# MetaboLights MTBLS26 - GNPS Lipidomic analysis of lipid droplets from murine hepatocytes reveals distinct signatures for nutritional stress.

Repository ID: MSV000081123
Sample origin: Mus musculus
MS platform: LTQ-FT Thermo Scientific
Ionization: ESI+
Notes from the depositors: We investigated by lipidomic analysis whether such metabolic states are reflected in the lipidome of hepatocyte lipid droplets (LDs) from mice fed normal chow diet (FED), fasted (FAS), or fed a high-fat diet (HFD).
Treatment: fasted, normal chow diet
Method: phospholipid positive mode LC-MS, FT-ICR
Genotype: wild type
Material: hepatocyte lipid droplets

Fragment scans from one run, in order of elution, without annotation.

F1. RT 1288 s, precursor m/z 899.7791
599.4640 <6> 600.5079 <13> 601.4538 <22> 602.4681 <19> 864.6423 <5> 881.5836 <3> 882.6208 <100>

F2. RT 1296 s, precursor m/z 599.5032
149.0414 <11> 159.0456 <11> 160.9843 <14> 163.1057 <18> 175.0231 <17> 245.1633 <26> 263.1582 <55> 313.1855 <11> 317.1916 <17> 319.1585 <100> 337.2345 <36> 339.2560 <23> 525.4283 <24> 543.4158 <12>

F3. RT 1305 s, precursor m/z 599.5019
161.0043 <14> 162.9764 <19> 175.1547 <18> 177.0995 <13> 189.0097 <11> 245.1050 <24> 263.2493 <61> 301.1035 <12> 317.1682 <22> 319.1906 <100> 337.2298 <50> 339.2496 <29> 525.4524 <17> 543.5093 <13>

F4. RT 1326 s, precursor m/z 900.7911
599.4586 <7> 600.4751 <21> 601.4729 <28> 602.4445 <24> 603.4716 <22> 865.5942 <8> 882.5656 <7> 883.6196 <100>

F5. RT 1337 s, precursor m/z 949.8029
339.2462 <7> 599.4991 <11> 600.5540 <9> 601.4653 <34> 602.4734 <29> 603.4703 <38> 604.5116 <23> 649.4846 <23> 650.4576 <25> 651.4634 <21> 652.4716 <22> 914.5970 <7> 931.6945 <53> 932.6619 <100>

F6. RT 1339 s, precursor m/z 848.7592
548.4780 <24> 549.4254 <36> 550.4603 <51> 551.4080 <41> 573.5335 <22> 574.4546 <75> 575.4371 <100> 576.4816 <55> 577.4504 <52> 602.4189 <22> 603.4595 <22> 813.5364 <22> 830.5079 <21> 831.5742 <93>

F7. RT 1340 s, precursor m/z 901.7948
600.4799 <8> 601.3751 <26> 602.4223 <24> 603.4559 <22> 604.5590 <16> 621.3856 <7> 866.7739 <8> 883.5041 <5> 884.6172 <100>

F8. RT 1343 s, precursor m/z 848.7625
548.4138 <17> 549.4150 <29> 550.4440 <48> 551.4376 <45> 573.4808 <18> 574.4556 <74> 575.4606 <90> 576.5083 <62> 577.4292 <64> 579.5897 <7> 602.3937 <16> 603.4642 <22> 813.6373 <18> 831.5611 <100>

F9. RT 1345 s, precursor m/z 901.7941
599.4214 <3> 600.4210 <10> 601.4436 <21> 602.5074 <30> 603.4925 <21> 604.4364 <19> 621.5206 <3> 883.4620 <3> 884.5694 <100> 885.1130 <5>

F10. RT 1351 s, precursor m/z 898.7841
575.4694 <4> 576.4735 <7> 599.4167 <43> 600.5087 <4> 601.4939 <47> 603.4536 <4> 863.6252 <7> 880.6219 <18> 881.5880 <100>

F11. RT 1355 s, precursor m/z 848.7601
548.4273 <17> 549.4751 <34> 550.4637 <48> 551.4929 <26> 573.4243 <37> 574.4398 <100> 575.4804 <81> 576.4536 <71> 577.4380 <36> 602.4363 <23> 603.4578 <14> 812.6561 <14> 830.6067 <60> 831.6169 <52>

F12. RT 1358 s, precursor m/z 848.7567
547.4962 <11> 548.4686 <21> 549.4811 <33> 550.4572 <63> 551.4133 <21> 573.4486 <42> 574.4099 <100> 575.5105 <67> 576.4863 <77> 577.4207 <31> 602.4936 <28> 812.6335 <11> 830.5343 <70> 831.5573 <46>

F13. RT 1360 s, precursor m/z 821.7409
323.3940 <7> 523.2817 <9> 524.4217 <90> 541.8781 <14> 547.3687 <12> 548.6138 <100> 549.7054 <23> 550.6512 <19> 552.3830 <8> 575.6348 <18> 576.5397 <18> 577.5935 <12> 604.5710 <10> 804.5516 <5>

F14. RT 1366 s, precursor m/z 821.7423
522.6391 <41> 523.3668 <21> 524.6017 <43> 547.8323 <23> 548.4163 <100> 549.5255 <32> 550.5851 <34> 567.5690 <9> 575.5038 <63> 576.1091 <48> 576.6270 <19> 577.3895 <23> 578.6177 <80> 803.5788 <23>

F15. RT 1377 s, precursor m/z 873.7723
573.4491 <17> 575.4598 <45> 577.4416 <6> 599.4438 <44> 601.4860 <13> 837.5709 <7> 855.5594 <100> 856.6268 <7>

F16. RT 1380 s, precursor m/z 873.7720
573.4474 <17> 575.4792 <45> 577.4536 <7> 599.4798 <45> 601.4881 <13> 837.6085 <9> 855.5769 <100> 856.6298 <6>

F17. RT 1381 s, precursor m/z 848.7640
547.5341 <7> 548.4633 <16> 549.4401 <38> 550.4705 <36> 551.4516 <34> 573.4332 <33> 574.4329 <81> 575.4684 <100> 576.4908 <56> 577.4587 <36> 602.4940 <20> 603.4387 <9> 830.5517 <44> 831.5574 <36>

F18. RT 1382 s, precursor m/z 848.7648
548.5161 <13> 549.4766 <34> 550.4711 <33> 551.4499 <26> 573.4355 <28> 574.4874 <73> 575.4534 <100> 576.4738 <47> 577.4370 <31> 578.4315 <8> 602.4709 <14> 812.5745 <9> 830.5532 <42> 831.5602 <25>

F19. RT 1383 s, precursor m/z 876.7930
575.4531 <11> 576.4469 <33> 577.4433 <47> 578.5050 <29> 579.4691 <29> 601.4482 <17> 602.4561 <45> 603.4742 <58> 604.5397 <7> 605.4992 <6> 841.5925 <13> 858.9957 <3> 859.6237 <100>

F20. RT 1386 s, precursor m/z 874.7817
573.4857 <6> 574.4951 <12> 575.4926 <24> 576.4743 <34> 577.4627 <11> 578.4639 <7> 599.4754 <14> 600.4432 <40> 601.4736 <18> 602.4940 <9> 838.5945 <8> 856.5760 <100> 857.1158 <9> 857.6923 <12>

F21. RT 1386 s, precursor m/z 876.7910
575.4340 <15> 576.4816 <47> 577.4581 <56> 578.5073 <35> 579.4593 <33> 601.5162 <18> 602.4820 <60> 603.4634 <68> 604.4772 <8> 605.4650 <8> 841.5889 <12> 858.6646 <13> 859.6177 <100>

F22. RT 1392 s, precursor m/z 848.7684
549.3987 <20> 551.4318 <26> 574.4204 <4> 575.4185 <100> 577.3843 <24> 603.5374 <3> 831.5820 <14>

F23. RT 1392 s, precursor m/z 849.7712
549.4168 <24> 550.4586 <16> 551.4784 <31> 552.4267 <20> 574.5068 <4> 575.4208 <100> 576.4581 <60> 577.4749 <21> 578.4575 <15> 603.4708 <5> 831.6528 <10> 832.5856 <9>

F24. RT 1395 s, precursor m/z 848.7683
549.4461 <21> 551.4185 <40> 574.5537 <3> 575.4283 <100> 577.4855 <22> 603.4778 <6> 831.5312 <12>

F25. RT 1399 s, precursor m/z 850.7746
314.2177 <3> 549.4821 <5> 550.5064 <19> 551.4652 <22> 552.4479 <37> 553.4486 <20> 575.4474 <32> 576.4701 <100> 577.4312 <70> 578.4501 <15> 579.4259 <13> 832.4966 <6> 833.5242 <12>

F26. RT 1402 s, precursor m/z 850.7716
549.4982 <8> 550.4856 <19> 551.4438 <23> 552.4831 <36> 553.4491 <20> 575.4407 <31> 576.4425 <100> 577.4120 <69> 578.5063 <18> 579.4659 <14> 832.5375 <3> 833.5001 <8>

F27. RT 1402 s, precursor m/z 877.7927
575.6241 <7> 576.4572 <26> 577.5117 <47> 578.4532 <56> 579.4598 <41> 580.5603 <28> 601.4316 <12> 602.5274 <39> 603.4866 <75> 604.4573 <65> 605.4554 <6> 621.3635 <6> 842.5756 <16> 860.6370 <100>

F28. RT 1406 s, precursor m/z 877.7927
575.5546 <6> 576.4591 <38> 577.4316 <54> 578.4328 <64> 579.5040 <39> 580.4814 <36> 601.4202 <10> 602.4538 <39> 603.4552 <90> 604.4712 <70> 605.4943 <6> 842.6794 <11> 859.7529 <7> 860.6131 <100>

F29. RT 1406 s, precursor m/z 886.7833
529.3905 <17> 530.4612 <13> 547.3981 <23> 587.6528 <33> 589.4733 <30> 599.4626 <20> 601.5062 <51> 602.5024 <73> 603.4117 <100> 604.5790 <83> 851.5328 <17> 867.6636 <15> 868.5409 <38> 869.6115 <86>

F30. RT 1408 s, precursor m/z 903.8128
601.6261 <13> 602.4756 <35> 603.4538 <77> 604.4544 <63> 605.5311 <29> 606.5187 <20> 621.5815 <3> 623.6418 <5> 868.6000 <16> 885.7539 <4> 886.6006 <100>

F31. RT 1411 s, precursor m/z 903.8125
601.3885 <17> 602.4070 <50> 603.4985 <90> 604.4575 <72> 605.4197 <32> 606.5402 <23> 760.5572 <3> 868.6523 <12> 886.5425 <100> 887.0452 <4>

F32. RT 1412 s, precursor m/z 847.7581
228.9551 <25> 255.2868 <18> 523.5901 <19> 547.4302 <79> 548.2077 <19> 549.5985 <52> 550.4774 <32> 573.6995 <38> 574.5470 <100> 575.2483 <24> 576.4270 <59> 812.6092 <57> 829.9745 <67> 830.6480 <29>

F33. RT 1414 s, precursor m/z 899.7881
577.4512 <9> 578.4059 <10> 599.4360 <30> 600.4156 <28> 601.4911 <28> 602.4898 <19> 603.4475 <5> 864.6826 <5> 881.5898 <35> 882.6066 <100>

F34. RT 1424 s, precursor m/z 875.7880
575.4375 <62> 576.4482 <4> 577.4575 <52> 578.4476 <3> 601.4233 <100> 602.3830 <6> 603.4895 <6> 839.6577 <7> 857.5967 <49> 858.6976 <4>

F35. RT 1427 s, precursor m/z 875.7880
575.4351 <60> 576.4849 <3> 577.4714 <48> 601.4498 <100> 602.5027 <4> 603.4819 <5> 839.6158 <8> 857.5707 <45> 858.5302 <4>

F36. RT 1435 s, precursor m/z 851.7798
550.4412 <8> 552.4552 <23> 553.3954 <53> 554.2946 <6> 575.0765 <7> 575.7249 <7> 576.3804 <32> 577.3657 <90> 578.4624 <100> 579.3875 <7> 580.4924 <17> 817.0042 <8> 833.3364 <5> 834.7072 <4>

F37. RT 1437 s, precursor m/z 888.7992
573.4508 <3> 575.3686 <20> 587.3600 <6> 589.4382 <100> 590.5883 <3> 591.4361 <65> 601.4297 <95> 603.3757 <29> 615.4810 <38> 617.4628 <6> 853.6407 <8> 870.6172 <4> 871.6393 <73>

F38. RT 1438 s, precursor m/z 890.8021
577.3809 <34> 589.4819 <23> 590.4241 <51> 591.5901 <59> 592.4029 <37> 593.5322 <49> 601.5364 <29> 602.5112 <74> 603.5868 <99> 604.8230 <18> 616.6586 <25> 617.6453 <31> 855.7320 <21> 873.7138 <100>

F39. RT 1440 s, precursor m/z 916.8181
600.5765 <10> 601.5106 <23> 602.4644 <33> 603.5236 <45> 615.5648 <13> 616.5371 <34> 617.5282 <46> 618.5083 <28> 619.4513 <24> 675.5985 <5> 815.7820 <6> 881.6392 <11> 898.8668 <9> 899.5969 <100>

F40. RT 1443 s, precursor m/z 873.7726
573.4651 <11> 574.3777 <7> 575.4925 <21> 576.4175 <34> 578.6145 <8> 599.4973 <24> 600.4501 <37> 601.4868 <10> 602.4794 <13> 838.6212 <8> 855.6257 <19> 856.5807 <100>

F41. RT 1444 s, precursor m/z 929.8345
601.4584 <41> 602.4453 <54> 603.3781 <6> 604.5112 <6> 607.4662 <4> 629.5076 <49> 630.5038 <78> 631.4954 <19> 632.4935 <26> 894.6691 <13> 911.7183 <23> 912.5752 <100>

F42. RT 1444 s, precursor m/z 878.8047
576.5107 <8> 577.4843 <52> 578.4643 <100> 579.4824 <17> 580.5025 <5> 602.4762 <3> 603.4462 <31> 604.4963 <65> 605.4630 <10> 860.5435 <27> 861.5557 <6>

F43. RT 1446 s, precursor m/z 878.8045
576.4980 <7> 577.4875 <54> 578.4720 <100> 579.4969 <12> 580.4892 <6> 603.4911 <33> 604.4825 <65> 605.4675 <6> 860.6294 <26> 861.6249 <4>

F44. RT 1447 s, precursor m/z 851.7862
551.4684 <33> 552.4484 <7> 553.4478 <3> 576.4514 <10> 577.4263 <100> 578.4326 <12> 833.4892 <6>

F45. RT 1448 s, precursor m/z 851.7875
551.4291 <35> 552.4319 <25> 576.4385 <7> 577.4458 <100> 578.4644 <61> 833.6306 <6> 834.5105 <4>

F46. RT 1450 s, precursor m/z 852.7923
551.3462 <8> 552.5521 <26> 553.5772 <12> 555.5878 <3> 577.4961 <18> 578.5065 <100> 579.4604 <82> 623.5441 <5> 835.4561 <12>

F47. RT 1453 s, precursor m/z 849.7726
313.1765 <3> 549.2969 <4> 550.3842 <17> 551.4893 <31> 552.4193 <31> 575.4330 <53> 576.4274 <100> 577.5084 <7> 578.5496 <19> 604.5541 <5> 832.5483 <17>

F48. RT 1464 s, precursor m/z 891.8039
576.5570 <10> 577.5481 <13> 578.2760 <14> 590.4539 <12> 591.5185 <100> 592.5389 <40> 594.5562 <28> 602.6344 <10> 603.4786 <32> 604.6609 <43> 605.5017 <13> 617.5942 <12> 618.5208 <19> 874.6545 <52>

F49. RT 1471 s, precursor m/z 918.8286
573.3328 <28> 574.0205 <13> 597.4456 <13> 601.4512 <17> 602.1221 <19> 603.5815 <24> 604.3881 <33> 604.9043 <12> 605.6184 <18> 618.5578 <49> 619.5183 <64> 620.5596 <35> 621.5787 <17> 901.6613 <100>

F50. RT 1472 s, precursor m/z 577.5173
134.9547 <9> 136.9656 <4> 148.9911 <8> 150.9348 <6> 153.0659 <3> 163.0330 <6> 164.9733 <8> 221.1953 <3> 239.1181 <26> 247.1342 <28> 265.1427 <100> 313.1784 <24> 321.2290 <14> 503.4614 <13>

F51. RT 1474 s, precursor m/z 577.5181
134.9628 <11> 136.9815 <7> 148.9817 <10> 151.0496 <8> 163.0719 <9> 165.0442 <8> 221.1574 <4> 239.0658 <29> 247.1459 <28> 265.1670 <100> 297.1704 <5> 313.2002 <27> 321.2957 <13> 503.4235 <13>

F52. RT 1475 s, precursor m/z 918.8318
599.5913 <15> 602.4537 <22> 603.5147 <44> 604.6277 <21> 605.3944 <20> 617.4777 <14> 618.4884 <79> 619.4712 <100> 620.4232 <27> 621.4640 <29> 631.5773 <15> 883.7005 <19> 901.3683 <59> 901.9298 <70>

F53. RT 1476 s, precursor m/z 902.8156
575.4240 <5> 601.4678 <30> 602.4741 <21> 603.4600 <100> 604.5149 <8> 605.4612 <15> 629.4865 <9> 884.6558 <15> 885.6159 <28>

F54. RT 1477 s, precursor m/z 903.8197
575.4301 <4> 601.4781 <24> 602.5418 <11> 603.4603 <100> 604.4747 <39> 605.5318 <14> 606.5095 <6> 629.4778 <9> 630.4382 <5> 867.5862 <3> 885.6264 <22> 886.6030 <13>

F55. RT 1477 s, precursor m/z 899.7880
577.5085 <5> 578.5145 <5> 599.4386 <17> 600.4420 <33> 601.4725 <27> 602.4434 <31> 864.5584 <10> 881.6279 <18> 882.5988 <100>

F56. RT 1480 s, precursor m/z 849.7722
313.2778 <4> 549.4530 <17> 550.4969 <19> 551.4982 <38> 552.4238 <36> 575.4803 <93> 576.4713 <100> 577.4168 <15> 578.4191 <15> 603.4399 <4> 831.5105 <5> 832.5564 <11>

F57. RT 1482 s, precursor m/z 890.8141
575.4457 <19> 577.4196 <32> 589.4779 <11> 590.5542 <8> 591.4676 <100> 592.4527 <6> 593.4921 <20> 602.5023 <8> 603.4495 <50> 604.4948 <3> 605.5553 <4> 617.4499 <52> 872.4845 <7> 873.5178 <23>

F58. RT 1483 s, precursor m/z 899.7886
577.4846 <10> 578.4824 <4> 599.4510 <47> 600.4952 <26> 601.4681 <54> 602.4943 <21> 603.5081 <5> 863.6210 <7> 864.6439 <6> 881.6602 <100> 882.6449 <62>

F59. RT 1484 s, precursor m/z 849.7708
263.2577 <4> 549.4058 <9> 550.4250 <15> 551.3893 <17> 552.4006 <31> 575.4442 <43> 576.4532 <100> 577.4602 <6> 578.3950 <12> 832.0374 <4> 832.7076 <5>

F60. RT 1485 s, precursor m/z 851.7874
551.4901 <31> 552.4693 <36> 577.4425 <74> 578.4936 <100> 834.6058 <8>

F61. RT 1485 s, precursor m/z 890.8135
575.4452 <21> 577.4540 <31> 589.4902 <13> 590.5250 <9> 591.4539 <100> 592.5518 <4> 593.5007 <22> 602.5270 <7> 603.4450 <49> 605.5147 <3> 616.4406 <3> 617.4417 <48> 872.6436 <8> 873.5183 <25>

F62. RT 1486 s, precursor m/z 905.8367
575.4591 <4> 577.4495 <29> 578.4643 <10> 602.4757 <9> 603.4850 <52> 604.5139 <46> 605.4919 <100> 606.5098 <30> 607.5105 <8> 631.5197 <31> 632.5086 <10> 887.6165 <33> 888.6424 <10>

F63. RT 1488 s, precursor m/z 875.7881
575.4494 <26> 576.5412 <50> 577.4005 <31> 578.4417 <31> 600.1691 <5> 601.3689 <42> 602.4622 <100> 774.7899 <5> 840.7317 <6> 857.6038 <10> 858.6182 <73>

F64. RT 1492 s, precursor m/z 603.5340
149.0586 <9> 163.0447 <9> 165.1009 <5> 177.0119 <7> 245.1688 <4> 247.1615 <30> 263.1456 <10> 265.1636 <100> 266.2508 <4> 319.1814 <12> 320.2210 <8> 321.1598 <18> 339.2385 <31> 529.5496 <18>

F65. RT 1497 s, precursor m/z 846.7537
313.3859 <3> 337.3616 <3> 547.3989 <13> 549.4146 <51> 573.4246 <100> 574.9168 <4> 575.4445 <68> 577.5607 <6> 601.5863 <23> 811.7467 <10> 829.6053 <73>

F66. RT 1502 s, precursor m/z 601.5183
148.9586 <20> 162.9966 <18> 175.0436 <17> 245.2142 <28> 247.1646 <19> 263.1630 <64> 265.2114 <68> 301.1775 <14> 319.1853 <100> 321.2090 <15> 337.2055 <21> 339.2269 <47> 527.4573 <40> 545.4952 <21>

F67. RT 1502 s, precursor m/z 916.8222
235.0803 <10> 594.5594 <8> 601.5494 <76> 603.4741 <59> 617.4159 <100> 619.4337 <22> 629.3774 <19> 633.4052 <10> 634.2106 <11> 687.1362 <10> 691.3735 <8> 881.7338 <11> 899.6109 <61> 900.1263 <13>

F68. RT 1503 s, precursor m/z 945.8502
212.9492 <8> 388.4070 <10> 576.3259 <8> 599.5225 <19> 600.4515 <40> 601.5906 <23> 602.5576 <14> 604.5985 <8> 630.9086 <25> 646.5397 <39> 647.3839 <17> 648.5059 <33> 724.7802 <8> 928.7241 <100>

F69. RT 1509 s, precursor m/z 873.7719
573.4578 <8> 574.4692 <11> 575.4432 <19> 576.4624 <37> 577.5601 <4> 578.6258 <6> 599.3967 <15> 600.4198 <30> 601.4099 <8> 602.5190 <15> 838.5484 <5> 855.7174 <7> 856.6151 <100>

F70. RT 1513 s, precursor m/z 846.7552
313.0871 <5> 547.3896 <22> 549.3798 <43> 551.6116 <5> 573.3991 <100> 575.4412 <62> 577.5331 <17> 601.4307 <31> 811.4188 <5> 811.9460 <3> 829.6342 <90>

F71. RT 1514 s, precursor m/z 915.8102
425.3609 <9> 601.4851 <39> 602.3406 <60> 603.3517 <36> 604.5384 <35> 617.5226 <45> 618.6204 <100> 619.5378 <32> 620.1003 <17> 620.6187 <44> 630.7340 <11> 632.6355 <10> 882.8345 <10> 900.6979 <55>

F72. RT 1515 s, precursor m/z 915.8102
601.4801 <52> 602.4916 <100> 603.5616 <47> 604.5327 <19> 614.3660 <22> 615.5843 <46> 616.3284 <40> 618.5614 <53> 631.5334 <20> 633.6750 <17> 659.6859 <25> 896.6978 <20> 897.8121 <71> 898.6654 <65>

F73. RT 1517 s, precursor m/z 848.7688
549.4232 <29> 551.4396 <41> 566.4282 <4> 575.4277 <100> 577.5320 <19> 831.6444 <3>

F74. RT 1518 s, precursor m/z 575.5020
134.9860 <13> 148.9982 <19> 161.0044 <20> 162.9898 <20> 175.0821 <20> 189.0682 <13> 239.0763 <26> 245.1255 <32> 263.0770 <60> 265.1987 <16> 301.1826 <14> 313.2387 <32> 319.1884 <100> 501.4684 <18>

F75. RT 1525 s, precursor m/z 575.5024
134.9671 <19> 149.0189 <21> 161.0190 <19> 163.0192 <22> 175.0440 <20> 189.0235 <15> 237.0964 <17> 239.1399 <22> 245.1351 <35> 263.1183 <77> 265.1688 <18> 313.1797 <53> 319.2253 <100> 501.4427 <29>

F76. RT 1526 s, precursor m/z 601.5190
149.0096 <21> 162.9941 <21> 174.9950 <20> 245.1307 <33> 247.1743 <23> 263.1199 <68> 265.1483 <79> 319.2204 <100> 321.2090 <21> 337.2097 <24> 339.2118 <45> 509.4058 <17> 527.3859 <40> 545.5237 <24>

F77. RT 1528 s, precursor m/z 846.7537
547.3763 <21> 549.3939 <53> 551.4154 <7> 573.4516 <100> 575.4040 <70> 577.4422 <7> 601.4760 <27> 731.6804 <3> 811.5906 <16> 829.5507 <65>

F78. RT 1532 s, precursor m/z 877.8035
575.4178 <9> 576.5020 <7> 577.4420 <100> 578.4995 <39> 579.5240 <6> 602.4554 <6> 603.4511 <60> 604.4810 <24> 859.5680 <18> 860.5854 <11>

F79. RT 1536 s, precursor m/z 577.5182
134.9627 <9> 137.0789 <4> 148.9733 <8> 150.9736 <8> 163.0723 <6> 165.0728 <6> 221.1330 <4> 238.9802 <33> 247.1662 <27> 265.1627 <100> 313.2346 <25> 320.1833 <5> 321.2035 <13> 503.4664 <10>

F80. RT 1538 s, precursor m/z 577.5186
134.9539 <12> 149.0160 <10> 151.0112 <9> 163.1017 <6> 164.9865 <6> 238.9714 <26> 247.2038 <24> 265.1661 <100> 297.2297 <4> 313.1530 <25> 319.1884 <6> 320.1909 <6> 321.2594 <17> 503.4309 <13>

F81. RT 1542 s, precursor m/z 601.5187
149.0226 <22> 163.0231 <26> 175.2023 <22> 245.1107 <35> 247.2424 <19> 263.1328 <74> 265.1504 <94> 319.1867 <100> 321.2258 <18> 337.2272 <22> 339.1860 <48> 509.3905 <21> 527.4603 <31> 545.4301 <20>

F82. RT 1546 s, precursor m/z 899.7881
337.0916 <6> 339.2220 <8> 578.5138 <20> 599.3878 <31> 600.6036 <67> 601.4772 <23> 602.5244 <52> 603.3492 <9> 615.6190 <6> 619.5334 <20> 628.2588 <6> 864.4066 <6> 882.4443 <100> 882.9719 <25>

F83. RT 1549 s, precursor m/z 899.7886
337.1017 <11> 351.3707 <7> 528.4969 <8> 577.3797 <14> 578.8253 <11> 599.5548 <54> 600.4863 <31> 601.4737 <22> 602.4244 <50> 615.3448 <7> 626.4703 <7> 744.4876 <15> 882.1713 <38> 882.7726 <100>

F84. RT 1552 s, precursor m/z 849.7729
549.4622 <13> 550.4395 <14> 551.4438 <29> 552.4144 <33> 575.4161 <73> 576.4454 <100> 577.5182 <16> 578.4457 <19> 604.5119 <3> 831.5938 <5> 832.5966 <11>

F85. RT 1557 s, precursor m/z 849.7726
263.1332 <3> 313.2095 <3> 549.4529 <13> 550.4234 <18> 551.5247 <33> 552.4592 <32> 575.4937 <79> 576.4562 <100> 577.5253 <16> 578.4934 <17> 604.3844 <4> 832.4727 <11>

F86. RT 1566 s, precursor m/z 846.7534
313.2770 <6> 547.3267 <21> 549.4139 <60> 551.5770 <8> 573.4374 <100> 575.4315 <77> 577.4239 <10> 601.4598 <31> 811.6044 <10> 829.5328 <74>

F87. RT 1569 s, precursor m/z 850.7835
550.5252 <3> 551.4603 <36> 552.3741 <5> 553.4529 <4> 575.3966 <5> 576.5142 <17> 577.4302 <100> 578.4670 <4> 833.5693 <6>

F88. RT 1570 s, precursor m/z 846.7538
547.4661 <27> 549.3925 <72> 551.4405 <5> 573.4282 <100> 574.5721 <4> 575.4200 <94> 577.5278 <16> 601.4616 <24> 603.4553 <6> 811.2769 <6> 811.7783 <8> 829.0547 <6> 829.6084 <81>

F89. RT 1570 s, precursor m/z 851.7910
551.4921 <38> 552.4420 <10> 553.4114 <3> 576.4719 <7> 577.4460 <100> 578.4532 <21> 833.5440 <8>

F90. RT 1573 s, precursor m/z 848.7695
549.4228 <20> 551.5307 <48> 575.4274 <100> 577.3919 <14> 603.5133 <12> 831.5949 <11>

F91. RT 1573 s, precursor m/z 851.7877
551.4442 <37> 552.4791 <9> 553.4820 <4> 576.4662 <9> 577.4313 <100> 578.4535 <17> 833.5644 <6>
